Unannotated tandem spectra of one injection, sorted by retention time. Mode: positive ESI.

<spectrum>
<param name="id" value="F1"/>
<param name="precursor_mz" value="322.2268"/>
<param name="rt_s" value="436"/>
<masses>95.0883 112.0293 131.0039 149.0138 167.0231 223.0509 267.1630 285.1742 301.1622 303.1835</masses>
<heights>26 13 29 20 47 20 34 32 18 100</heights>
</spectrum>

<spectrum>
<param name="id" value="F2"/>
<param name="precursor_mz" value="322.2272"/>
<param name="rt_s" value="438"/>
<masses>131.0020 149.0086 167.0245 223.0480 267.1671 285.1764 285.2386 286.2544 303.1828 304.1935</masses>
<heights>12 37 28 18 19 27 10 9 100 34</heights>
</spectrum>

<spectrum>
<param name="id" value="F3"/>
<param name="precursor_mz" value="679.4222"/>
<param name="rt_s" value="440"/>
<masses>303.1847 321.1935 341.2021 359.2102 360.2141 375.2512 377.2195 551.3953 569.4098 570.4118</masses>
<heights>100 29 27 33 15 17 16 14 19 21</heights>
</spectrum>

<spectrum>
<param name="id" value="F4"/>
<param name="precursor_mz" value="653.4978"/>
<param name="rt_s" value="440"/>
<masses>217.1321 303.1776 325.2357 326.2417 327.2359 335.2327 337.1031 347.2341 351.2510 352.2613</masses>
<heights>4 4 100 21 6 4 4 5 49 8</heights>
</spectrum>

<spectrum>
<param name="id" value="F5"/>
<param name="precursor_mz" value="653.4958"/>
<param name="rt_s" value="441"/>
<masses>150.0845 217.1253 313.1261 315.1611 325.2343 326.2377 335.2270 350.2385 351.2508 352.2540</masses>
<heights>6 7 6 9 100 18 7 6 72 18</heights>
</spectrum>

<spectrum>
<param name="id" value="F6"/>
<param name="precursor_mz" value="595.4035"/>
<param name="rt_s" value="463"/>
<masses>301.1996 317.1801 318.1805 319.1519 335.1898 336.1948 337.1735 337.2029 339.2852 353.2021</masses>
<heights>4 76 12 4 100 26 4 5 3 4</heights>
</spectrum>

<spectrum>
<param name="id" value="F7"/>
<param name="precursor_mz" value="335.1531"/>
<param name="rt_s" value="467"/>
<masses>149.0089 165.0108 170.9947 174.9911 176.9852 185.0096 187.0017 189.0099 317.1788 329.1215</masses>
<heights>21 17 21 28 18 25 19 29 100 20</heights>
</spectrum>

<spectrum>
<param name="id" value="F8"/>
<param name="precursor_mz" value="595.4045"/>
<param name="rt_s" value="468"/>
<masses>302.2059 313.2750 317.1774 318.1833 319.2074 335.1911 336.1919 337.1943 339.2825 353.2118</masses>
<heights>2 7 80 19 4 100 16 4 3 2</heights>
</spectrum>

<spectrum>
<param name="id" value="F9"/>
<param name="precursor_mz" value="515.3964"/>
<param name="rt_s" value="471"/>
<masses>112.0285 149.0111 167.0242 223.0504 224.0539 231.1418 313.2049 331.2173 350.2571 387.2475</masses>
<heights>49 18 29 100 11 69 25 53 47 29</heights>
</spectrum>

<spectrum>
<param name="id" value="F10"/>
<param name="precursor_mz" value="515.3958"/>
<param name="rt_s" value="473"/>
<masses>112.0286 131.0003 167.0238 223.0523 231.1427 313.2013 331.2148 350.2587 387.2383 405.2492</masses>
<heights>32 19 43 100 63 32 47 45 26 24</heights>
</spectrum>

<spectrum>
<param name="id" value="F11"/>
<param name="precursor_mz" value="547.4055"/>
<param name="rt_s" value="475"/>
<masses>149.0163 293.1779 294.1827 295.2097 311.1898 312.1943 329.1998 330.2030 331.1956 545.3899</masses>
<heights>2 22 6 5 87 18 100 16 3 4</heights>
</spectrum>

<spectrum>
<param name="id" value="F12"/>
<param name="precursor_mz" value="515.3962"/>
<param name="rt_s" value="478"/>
<masses>131.0017 167.0235 223.0488 231.1422 313.2066 331.2158 350.2583 350.7592 387.2410 405.2527</masses>
<heights>21 24 81 69 51 92 100 21 40 36</heights>
</spectrum>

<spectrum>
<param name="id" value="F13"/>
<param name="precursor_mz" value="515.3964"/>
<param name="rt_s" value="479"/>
<masses>167.0215 223.0489 231.1437 295.1972 313.2062 331.2151 332.2209 350.2586 387.2420 405.2496</masses>
<heights>36 99 80 27 38 100 25 87 63 41</heights>
</spectrum>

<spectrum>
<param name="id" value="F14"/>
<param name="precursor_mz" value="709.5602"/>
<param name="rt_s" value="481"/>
<masses>184.0760 353.2670 354.2697 363.2653 377.2712 379.2826 380.2849 381.2872</masses>
<heights>3 100 18 2 2 77 14 3</heights>
</spectrum>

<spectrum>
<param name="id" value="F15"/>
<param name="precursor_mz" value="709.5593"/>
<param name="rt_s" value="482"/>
<masses>184.0724 353.2663 354.2681 355.2701 363.2606 377.2687 379.2819 380.2882 381.2867</masses>
<heights>3 100 21 2 3 3 81 15 4</heights>
</spectrum>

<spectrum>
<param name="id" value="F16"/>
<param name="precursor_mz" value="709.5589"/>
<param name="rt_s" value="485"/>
<masses>353.2664 354.2702 379.2819 380.2856 381.2895</masses>
<heights>42 9 100 21 3</heights>
</spectrum>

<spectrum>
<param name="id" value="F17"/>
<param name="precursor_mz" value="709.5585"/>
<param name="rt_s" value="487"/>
<masses>353.2664 354.2706 379.2820 380.2857</masses>
<heights>43 8 100 22</heights>
</spectrum>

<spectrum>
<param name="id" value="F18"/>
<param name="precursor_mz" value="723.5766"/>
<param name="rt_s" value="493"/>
<masses>184.0705 365.1057 366.1187 367.2814 368.2832 369.2187 379.2827 380.2857 381.2933 387.2251</masses>
<heights>2 12 2 30 8 7 100 20 2 2</heights>
</spectrum>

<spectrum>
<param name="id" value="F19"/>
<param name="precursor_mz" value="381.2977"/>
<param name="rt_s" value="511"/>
<masses>131.0009 142.9997 170.9955 174.9915 181.0518 185.0107 189.0057 191.0011 199.0259 203.0200</masses>
<heights>44 31 52 72 30 73 100 51 41 43</heights>
</spectrum>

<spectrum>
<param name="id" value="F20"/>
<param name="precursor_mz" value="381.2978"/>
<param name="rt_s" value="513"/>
<masses>131.0006 157.0164 170.9960 174.9892 181.0526 185.0114 189.0062 191.0011 199.0253 203.0222</masses>
<heights>27 27 42 44 46 59 100 38 34 64</heights>
</spectrum>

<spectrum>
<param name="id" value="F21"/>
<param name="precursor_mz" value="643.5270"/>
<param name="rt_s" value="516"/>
<masses>111.1155 171.0127 184.0761 185.0777 339.2859 361.2672 517.9649 641.4338 641.9382 643.5278</masses>
<heights>3 5 9 4 6 4 3 13 10 100</heights>
</spectrum>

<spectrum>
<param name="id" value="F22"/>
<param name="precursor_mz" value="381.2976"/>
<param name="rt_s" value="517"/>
<masses>131.0007 143.0020 149.0130 170.9985 174.9916 185.0122 187.0073 189.0064 203.0231 381.2980</masses>
<heights>38 25 26 36 61 46 26 52 40 100</heights>
</spectrum>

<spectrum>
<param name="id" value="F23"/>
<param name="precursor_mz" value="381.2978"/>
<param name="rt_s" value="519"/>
<masses>157.0161 170.9955 174.9893 176.9845 185.0104 187.0052 189.0051 191.0035 199.0276 381.2974</masses>
<heights>32 40 73 32 76 35 100 27 37 57</heights>
</spectrum>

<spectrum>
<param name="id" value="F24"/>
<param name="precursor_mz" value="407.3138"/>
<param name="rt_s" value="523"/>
<masses>81.0319 152.9977 184.0729 196.1156 225.0450 258.0739 264.2702 386.2527 391.2202 407.3143</masses>
<heights>28 17 82 100 24 22 18 17 18 42</heights>
</spectrum>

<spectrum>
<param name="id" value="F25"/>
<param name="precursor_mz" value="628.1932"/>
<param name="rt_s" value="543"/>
<masses>223.0645 224.0664 225.0435 281.0524 285.0111 299.0599 355.0695 356.0720 357.0715 359.0248</masses>
<heights>63 14 40 15 43 51 100 27 18 20</heights>
</spectrum>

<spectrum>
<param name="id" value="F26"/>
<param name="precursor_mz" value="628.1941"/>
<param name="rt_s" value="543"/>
<masses>223.0632 225.0479 285.0115 299.0601 300.0665 355.0708 356.0736 357.0691 359.0302 373.0789</masses>
<heights>55 33 36 48 18 100 18 16 27 16</heights>
</spectrum>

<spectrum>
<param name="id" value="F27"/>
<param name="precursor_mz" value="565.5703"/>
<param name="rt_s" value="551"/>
<masses>175.1498 281.2988 282.2791 283.2814 299.3050 309.3258 310.3116 311.3141 327.3395 565.5710</masses>
<heights>6 15 91 15 10 11 100 14 21 6</heights>
</spectrum>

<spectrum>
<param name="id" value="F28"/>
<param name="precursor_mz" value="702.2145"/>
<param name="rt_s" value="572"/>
<masses>184.0735 223.0648 225.0447 285.0099 299.0634 355.0704 356.0718 357.0702 359.0301 429.0928</masses>
<heights>92 45 26 31 47 100 41 22 57 21</heights>
</spectrum>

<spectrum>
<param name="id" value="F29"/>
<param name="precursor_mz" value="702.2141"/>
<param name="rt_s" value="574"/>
<masses>184.0752 223.0647 225.0432 285.0100 299.0620 355.0717 356.0685 359.0320 371.1013 429.0871</masses>
<heights>91 58 28 25 44 100 29 39 18 20</heights>
</spectrum>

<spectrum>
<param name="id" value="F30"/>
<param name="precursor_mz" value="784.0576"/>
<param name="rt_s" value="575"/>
<masses>117.0893 184.0736 185.0771 233.1756 505.3464 563.3771 601.5136 621.4165 679.4734 737.5066</masses>
<heights>2 100 2 2 2 4 2 2 3 3</heights>
</spectrum>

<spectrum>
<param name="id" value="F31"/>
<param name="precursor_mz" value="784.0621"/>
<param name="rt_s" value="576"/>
<masses>175.1289 184.0744 185.0777 233.1723 389.2520 447.2964 505.3286 563.3743 601.5173 621.4130</masses>
<heights>3 100 7 3 6 4 5 5 4 5</heights>
</spectrum>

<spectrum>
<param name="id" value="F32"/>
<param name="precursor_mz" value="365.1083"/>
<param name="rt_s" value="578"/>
<masses>81.0339 100.0746 148.9356 158.1456 184.0746 203.0503 211.0581 284.2967 285.2968 365.1109</masses>
<heights>7 6 7 7 16 11 8 100 8 60</heights>
</spectrum>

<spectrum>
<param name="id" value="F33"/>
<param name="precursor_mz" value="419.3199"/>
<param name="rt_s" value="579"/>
<masses>121.0311 149.0252 204.0745 251.0829 256.1523 308.1530 309.1541 310.1583 350.1978 377.8805</masses>
<heights>6 23 5 100 5 16 8 5 14 12</heights>
</spectrum>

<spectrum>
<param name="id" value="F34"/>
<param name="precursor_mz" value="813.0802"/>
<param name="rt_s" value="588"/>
<masses>157.1200 175.1343 184.0730 389.2530 447.2939 505.3387 564.4073 621.4186 679.4578 737.5105</masses>
<heights>25 48 100 35 27 55 25 40 42 52</heights>
</spectrum>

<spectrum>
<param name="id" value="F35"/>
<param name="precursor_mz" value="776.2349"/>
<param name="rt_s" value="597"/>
<masses>223.0625 285.0111 299.0638 341.0193 355.0703 356.0726 357.0677 359.0276 371.1017 429.0885</masses>
<heights>35 16 63 17 100 39 22 38 30 20</heights>
</spectrum>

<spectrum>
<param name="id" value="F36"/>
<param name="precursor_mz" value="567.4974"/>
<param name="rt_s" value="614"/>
<masses>123.1170 159.1363 175.1307 282.2790 283.2842 284.2993 299.3077 309.3296 310.3091 311.3177</masses>
<heights>13 7 8 100 14 10 9 15 59 12</heights>
</spectrum>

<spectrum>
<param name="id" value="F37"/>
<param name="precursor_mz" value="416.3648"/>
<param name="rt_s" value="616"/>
<masses>123.0817 150.0681 151.0755 152.0811 164.0845 177.0912 191.1081 192.1115 205.1238 416.3647</masses>
<heights>6 21 100 15 4 8 24 3 3 25</heights>
</spectrum>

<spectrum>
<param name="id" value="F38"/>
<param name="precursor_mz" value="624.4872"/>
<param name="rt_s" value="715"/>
<masses>174.9898 241.0342 313.2747 333.9456 456.0001 476.0007 477.9904 540.0016 558.0126 622.0306</masses>
<heights>4 4 7 4 4 4 8 13 6 100</heights>
</spectrum>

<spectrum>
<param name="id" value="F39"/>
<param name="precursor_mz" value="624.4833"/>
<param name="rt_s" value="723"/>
<masses>393.9695 455.9860 475.9936 477.9922 540.0040 558.0159 622.0283</masses>
<heights>2 2 3 5 12 4 100</heights>
</spectrum>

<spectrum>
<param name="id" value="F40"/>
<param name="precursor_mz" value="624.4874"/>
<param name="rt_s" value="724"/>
<masses>393.9696 413.9774 455.9871 475.9925 477.9901 540.0068 558.0167 622.0288</masses>
<heights>3 2 3 3 4 12 4 100</heights>
</spectrum>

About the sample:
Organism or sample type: Homo sapiens
Acquired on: maXis
This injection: method: positive ESI, C18 RP-UPLC, maXis Impact, 10 uL injection; material: breast milk; extract: methanol-water (4:1); clinical group: healthy
